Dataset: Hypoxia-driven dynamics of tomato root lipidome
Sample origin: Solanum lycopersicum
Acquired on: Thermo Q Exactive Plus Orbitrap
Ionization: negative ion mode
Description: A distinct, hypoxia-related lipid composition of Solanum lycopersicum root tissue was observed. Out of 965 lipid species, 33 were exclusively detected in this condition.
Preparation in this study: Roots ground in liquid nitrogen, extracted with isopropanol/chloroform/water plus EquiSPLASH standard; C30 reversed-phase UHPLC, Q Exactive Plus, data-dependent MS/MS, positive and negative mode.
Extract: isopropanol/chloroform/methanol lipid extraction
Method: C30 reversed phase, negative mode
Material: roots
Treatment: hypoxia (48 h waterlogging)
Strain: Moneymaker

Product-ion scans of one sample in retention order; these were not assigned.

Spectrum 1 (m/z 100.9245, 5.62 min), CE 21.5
+ [below 10%]	100.901 100.966
++ [10-30%]	99.924 100.925
++++ [above 70% of base peak]	100.932

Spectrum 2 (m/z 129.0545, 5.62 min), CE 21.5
+++ [30-70%]	84.008 84.937 85.028 101.023
++++ [above 70% of base peak]	99.924 129.054

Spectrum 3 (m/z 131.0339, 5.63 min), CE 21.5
+ [below 10%]	73.074 85.064 98.938 117.891 131.034
++ [10-30%]	87.043 99.924
++++ [above 70% of base peak]	113.925

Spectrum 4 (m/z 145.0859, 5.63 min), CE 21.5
+ [below 10%]	99.924 101.059 101.932 116.927 145.086
++ [10-30%]	116.919
+++ [30-70%]	100.932
++++ [above 70% of base peak]	115.919

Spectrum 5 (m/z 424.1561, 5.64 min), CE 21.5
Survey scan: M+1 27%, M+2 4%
+ [below 10%]	116.927
++ [10-30%]	100.932
+++ [30-70%]	115.919 144.922
++++ [above 70% of base peak]	99.924 379.158

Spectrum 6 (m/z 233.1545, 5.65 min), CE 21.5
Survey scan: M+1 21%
+ [below 10%]	83.049 188.943
++++ [above 70% of base peak]	233.154

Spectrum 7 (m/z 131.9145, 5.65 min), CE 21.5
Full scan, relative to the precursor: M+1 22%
+ [below 10%]	99.924 100.932
++++ [above 70% of base peak]	115.919

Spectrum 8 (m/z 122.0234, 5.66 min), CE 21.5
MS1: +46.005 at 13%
+ [below 10%]	75.951
+++ [30-70%]	94.028
++++ [above 70% of base peak]	122.023

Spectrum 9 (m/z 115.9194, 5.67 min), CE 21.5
+ [below 10%]	69.990
++ [10-30%]	99.924
++++ [above 70% of base peak]	115.919

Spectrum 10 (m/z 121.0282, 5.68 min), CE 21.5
+ [below 10%]	70.984 87.931 94.029
++++ [above 70% of base peak]	121.028

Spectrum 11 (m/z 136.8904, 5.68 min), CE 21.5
+ [below 10%]	82.986
++ [10-30%]	93.033
++++ [above 70% of base peak]	136.891

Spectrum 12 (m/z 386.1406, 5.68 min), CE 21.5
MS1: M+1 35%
+ [below 10%]	212.889 287.357
++ [10-30%]	70.046 100.932 199.850
+++ [30-70%]	99.924 115.919 144.923
++++ [above 70% of base peak]	70.050 341.143

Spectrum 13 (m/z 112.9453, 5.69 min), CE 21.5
++++ [above 70% of base peak]	68.994

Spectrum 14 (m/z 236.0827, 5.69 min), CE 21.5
++ [10-30%]	91.930 141.068 145.929 174.009 190.928 192.102 236.084
+++ [30-70%]	103.919
++++ [above 70% of base peak]	176.025 178.040

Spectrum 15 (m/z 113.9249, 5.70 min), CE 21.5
+ [below 10%]	60.975 107.083
++ [10-30%]	68.994 69.998 97.930
++++ [above 70% of base peak]	113.925

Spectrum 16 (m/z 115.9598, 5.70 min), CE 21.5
+ [below 10%]	115.957
++++ [above 70% of base peak]	99.924

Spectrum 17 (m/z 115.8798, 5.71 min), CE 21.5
+ [below 10%]	69.997 115.879
++++ [above 70% of base peak]	99.924

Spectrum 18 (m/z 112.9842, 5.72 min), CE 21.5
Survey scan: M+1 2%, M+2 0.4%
++ [10-30%]	112.984
++++ [above 70% of base peak]	68.994

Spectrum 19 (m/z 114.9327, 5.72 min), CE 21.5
+ [below 10%]	68.994
++ [10-30%]	97.930
++++ [above 70% of base peak]	99.924 114.933

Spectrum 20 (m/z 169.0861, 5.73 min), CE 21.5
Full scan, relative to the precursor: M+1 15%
+ [below 10%]	71.049 77.098 93.037 122.932 130.976
++ [10-30%]	125.059
+++ [30-70%]	169.086
++++ [above 70% of base peak]	125.096

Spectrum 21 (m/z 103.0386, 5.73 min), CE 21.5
++ [10-30%]	99.924 103.039
++++ [above 70% of base peak]	57.033 100.925

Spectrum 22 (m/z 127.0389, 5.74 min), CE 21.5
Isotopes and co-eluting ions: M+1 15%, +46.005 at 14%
+++ [30-70%]	71.962 127.039
++++ [above 70% of base peak]	83.049

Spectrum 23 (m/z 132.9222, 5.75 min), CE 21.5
+ [below 10%]	70.890 100.932 116.919
++ [10-30%]	132.922
++++ [above 70% of base peak]	115.919

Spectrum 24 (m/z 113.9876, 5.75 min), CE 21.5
++ [10-30%]	113.987
+++ [30-70%]	97.930
++++ [above 70% of base peak]	68.994 69.998

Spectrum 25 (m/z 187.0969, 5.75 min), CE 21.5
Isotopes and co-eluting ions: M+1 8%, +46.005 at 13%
+ [below 10%]	98.938 99.924 113.925 115.919 142.897 143.898 158.892 159.893
+++ [30-70%]	125.096
++++ [above 70% of base peak]	187.097

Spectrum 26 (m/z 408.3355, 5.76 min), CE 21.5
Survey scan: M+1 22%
++ [10-30%]	52.666 54.305 77.070 97.266 115.919 166.346 382.180
++++ [above 70% of base peak]	70.417

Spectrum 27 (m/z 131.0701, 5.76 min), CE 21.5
+ [below 10%]	85.028 85.064 98.938 114.898
++ [10-30%]	87.044 131.070
+++ [30-70%]	99.924
++++ [above 70% of base peak]	113.925

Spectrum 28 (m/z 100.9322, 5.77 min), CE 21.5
+ [below 10%]	100.900 100.967
++ [10-30%]	99.924 100.925
++++ [above 70% of base peak]	100.932

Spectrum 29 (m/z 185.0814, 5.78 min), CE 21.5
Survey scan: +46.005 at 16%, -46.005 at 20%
+ [below 10%]	105.030 123.080
++ [10-30%]	71.032 99.924 125.096
+++ [30-70%]	71.029 140.899 156.894
++++ [above 70% of base peak]	141.091 185.081

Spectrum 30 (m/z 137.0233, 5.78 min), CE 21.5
++++ [above 70% of base peak]	93.033 137.023

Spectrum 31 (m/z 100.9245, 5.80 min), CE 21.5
+ [below 10%]	70.997 83.929
++++ [above 70% of base peak]	100.925

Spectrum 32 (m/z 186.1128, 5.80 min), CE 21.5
+ [below 10%]	63.025 139.890 142.898 158.892 159.948
+++ [30-70%]	125.096
++++ [above 70% of base peak]	186.113

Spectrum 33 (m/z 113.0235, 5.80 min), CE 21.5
++++ [above 70% of base peak]	68.994

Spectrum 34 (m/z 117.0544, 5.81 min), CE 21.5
++ [10-30%]	100.924
++++ [above 70% of base peak]	99.924

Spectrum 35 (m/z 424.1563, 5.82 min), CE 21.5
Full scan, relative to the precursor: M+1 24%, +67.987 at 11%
+ [below 10%]	110.005 116.927
++ [10-30%]	100.932
+++ [30-70%]	99.924 115.919 144.922
++++ [above 70% of base peak]	379.158

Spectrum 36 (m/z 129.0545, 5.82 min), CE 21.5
++ [10-30%]	76.948 84.937 85.028 95.951
+++ [30-70%]	129.054
++++ [above 70% of base peak]	99.925

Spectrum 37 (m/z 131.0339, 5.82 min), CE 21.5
+ [below 10%]	85.064 131.033
++ [10-30%]	87.044
+++ [30-70%]	99.924
++++ [above 70% of base peak]	113.925

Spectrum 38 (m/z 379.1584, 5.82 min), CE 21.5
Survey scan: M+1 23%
+ [below 10%]	71.031 99.925 116.927 140.177 229.017 233.064 306.727 335.168
++++ [above 70% of base peak]	379.158

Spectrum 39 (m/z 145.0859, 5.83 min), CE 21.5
+ [below 10%]	83.049 99.925 101.059 101.932 116.919 116.927
++++ [above 70% of base peak]	100.932 115.919

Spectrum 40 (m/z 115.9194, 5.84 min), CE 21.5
+ [below 10%]	70.590
++ [10-30%]	99.924
++++ [above 70% of base peak]	115.919

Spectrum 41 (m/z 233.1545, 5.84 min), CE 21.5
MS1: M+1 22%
+ [below 10%]	54.073 83.049 97.064 163.116 170.015 174.079
++++ [above 70% of base peak]	233.154

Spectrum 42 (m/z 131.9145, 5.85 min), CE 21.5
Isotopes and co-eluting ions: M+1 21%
+ [below 10%]	99.924 100.932
++++ [above 70% of base peak]	115.919

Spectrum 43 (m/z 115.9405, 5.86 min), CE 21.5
++++ [above 70% of base peak]	99.924

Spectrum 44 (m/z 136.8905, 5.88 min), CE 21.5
+ [below 10%]	85.962
++ [10-30%]	93.033
++++ [above 70% of base peak]	136.891

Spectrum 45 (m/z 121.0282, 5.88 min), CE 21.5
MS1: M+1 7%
+ [below 10%]	54.086 94.028 100.925
++++ [above 70% of base peak]	121.028

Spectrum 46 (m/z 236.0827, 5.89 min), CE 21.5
++ [10-30%]	102.885 145.929 174.009 236.084
+++ [30-70%]	103.919 176.025
++++ [above 70% of base peak]	178.040

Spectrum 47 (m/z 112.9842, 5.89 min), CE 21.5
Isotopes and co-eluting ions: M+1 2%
++ [10-30%]	112.984
++++ [above 70% of base peak]	68.994

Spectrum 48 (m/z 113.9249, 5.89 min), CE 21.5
+ [below 10%]	54.078
++ [10-30%]	68.994 69.998 97.930
++++ [above 70% of base peak]	113.925

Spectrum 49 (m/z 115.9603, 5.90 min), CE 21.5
+ [below 10%]	115.958
++ [10-30%]	69.997
++++ [above 70% of base peak]	99.924

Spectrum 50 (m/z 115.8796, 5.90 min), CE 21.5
+ [below 10%]	70.048
++++ [above 70% of base peak]	99.924

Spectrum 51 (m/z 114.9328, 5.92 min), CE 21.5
+ [below 10%]	68.994
++ [10-30%]	97.930
++++ [above 70% of base peak]	99.924 114.933

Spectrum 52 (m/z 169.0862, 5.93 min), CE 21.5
+ [below 10%]	71.049 97.065 111.900 125.060
+++ [30-70%]	169.086
++++ [above 70% of base peak]	125.096

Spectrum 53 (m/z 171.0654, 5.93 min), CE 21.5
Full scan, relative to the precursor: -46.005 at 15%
++ [10-30%]	115.919 127.111
+++ [30-70%]	171.065
++++ [above 70% of base peak]	127.075

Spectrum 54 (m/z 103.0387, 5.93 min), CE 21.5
++ [10-30%]	59.012 99.924
+++ [30-70%]	103.039
++++ [above 70% of base peak]	57.033 100.924

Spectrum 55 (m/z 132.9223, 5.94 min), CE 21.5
+ [below 10%]	116.919
++ [10-30%]	100.932 132.922
++++ [above 70% of base peak]	115.919

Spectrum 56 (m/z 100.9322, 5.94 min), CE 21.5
+ [below 10%]	100.898
++ [10-30%]	99.924 100.925
++++ [above 70% of base peak]	100.932

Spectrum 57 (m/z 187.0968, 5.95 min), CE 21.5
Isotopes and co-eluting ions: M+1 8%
+ [below 10%]	70.888 70.892 113.925 126.099 142.897 143.898 158.892 159.893
+++ [30-70%]	125.096
++++ [above 70% of base peak]	187.097

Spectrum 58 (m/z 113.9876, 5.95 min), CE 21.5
+ [below 10%]	76.953
++ [10-30%]	71.000 113.987
+++ [30-70%]	69.998 97.930
++++ [above 70% of base peak]	68.994

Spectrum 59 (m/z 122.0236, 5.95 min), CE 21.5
+ [below 10%]	67.924
+++ [30-70%]	94.028
++++ [above 70% of base peak]	122.023

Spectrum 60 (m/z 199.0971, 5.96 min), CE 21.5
++ [10-30%]	80.968 152.915 182.859
+++ [30-70%]	96.924 97.930 110.941 156.894
++++ [above 70% of base peak]	99.924 155.106 199.097
